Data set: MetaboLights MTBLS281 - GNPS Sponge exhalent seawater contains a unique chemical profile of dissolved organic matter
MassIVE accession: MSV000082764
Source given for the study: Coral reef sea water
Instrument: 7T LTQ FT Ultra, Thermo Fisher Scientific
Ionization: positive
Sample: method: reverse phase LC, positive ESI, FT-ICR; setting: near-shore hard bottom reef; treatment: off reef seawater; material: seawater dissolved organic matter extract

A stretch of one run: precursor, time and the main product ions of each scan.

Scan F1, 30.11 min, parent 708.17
358.2310 10
430.1050 7
460.4812 7
548.3810 14
587.4701 100
588.4752 29
623.3718 12
661.8326 10
662.7073 16
663.3937 40
672.0264 8
689.6125 12
690.2928 26
691.0480 7

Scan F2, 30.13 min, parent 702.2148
285.2141 40
355.2025 27
371.1342 100
421.3049 23
423.4413 26
428.8711 51
445.1042 54
574.4750 32
634.4318 62
658.6855 43
673.8900 22
674.4753 48
683.4005 32
685.1066 67

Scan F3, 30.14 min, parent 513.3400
302.2040 12
323.2468 22
425.2664 13
439.3144 24
454.3035 15
464.1758 12
468.3752 12
469.1623 60
472.0431 16
486.2549 18
494.5298 22
495.2065 100
495.9620 73
496.5507 15

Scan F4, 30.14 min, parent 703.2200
367.2894 18
373.2674 19
429.9778 20
480.4865 26
513.8384 24
557.2644 29
566.9075 51
570.3331 19
645.3540 23
656.7931 26
659.5331 22
684.4253 35
685.0443 100
695.4608 23

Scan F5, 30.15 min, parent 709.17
313.1628 14
577.3356 21
588.4624 15
589.4338 17
607.2657 14
623.2301 13
646.3896 15
647.4150 16
663.3530 100
664.4507 17
673.3992 10
679.6906 12
690.4053 14
691.1346 24

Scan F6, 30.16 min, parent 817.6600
265.1918 34
475.5830 47
484.6634 46
563.2587 49
654.8030 48
657.6535 36
690.3849 46
727.7302 40
737.5309 45
758.9488 43
759.6747 54
774.8046 93
775.5297 100
799.0488 37

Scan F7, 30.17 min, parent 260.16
200.0669 29
201.0132 30
204.2100 15
213.9998 22
215.0237 16
215.9736 31
217.0657 24
218.0051 23
229.1494 15
231.1113 19
232.1133 28
241.1937 14
242.1188 100
242.9966 28

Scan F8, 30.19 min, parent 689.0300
327.0406 24
338.1650 28
461.3657 30
525.9166 28
542.4040 23
563.2875 26
601.2047 39
629.3498 41
642.4453 50
644.0698 36
645.3646 45
654.1998 30
670.4785 100
671.3801 93

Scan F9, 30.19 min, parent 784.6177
397.1299 57
519.2355 37
564.2345 32
566.2042 46
638.2380 71
664.4892 38
684.3149 58
705.2679 100
738.2991 60
748.4393 76
749.1769 55
756.5022 33
766.1804 99
766.7453 33

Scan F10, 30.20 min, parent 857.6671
451.2149 23
478.9795 19
509.9604 21
518.9304 17
558.3050 24
559.3749 19
566.8469 20
655.8046 17
725.2761 55
729.4036 34
757.5862 71
797.0883 19
815.4703 100
839.0349 29

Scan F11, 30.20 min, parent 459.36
301.2963 10
345.2069 11
347.0254 14
371.2838 12
375.2542 11
400.3888 10
413.1172 10
414.3197 17
415.2730 11
416.2094 21
417.3106 14
431.0965 19
441.0072 100
442.3079 68

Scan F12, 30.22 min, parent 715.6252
397.1490 34
417.1514 46
437.1639 34
484.2524 32
549.3114 40
569.6252 31
591.3005 39
595.4281 100
596.3901 32
655.4420 40
657.3769 50
679.4821 49
697.2495 72
698.3297 44
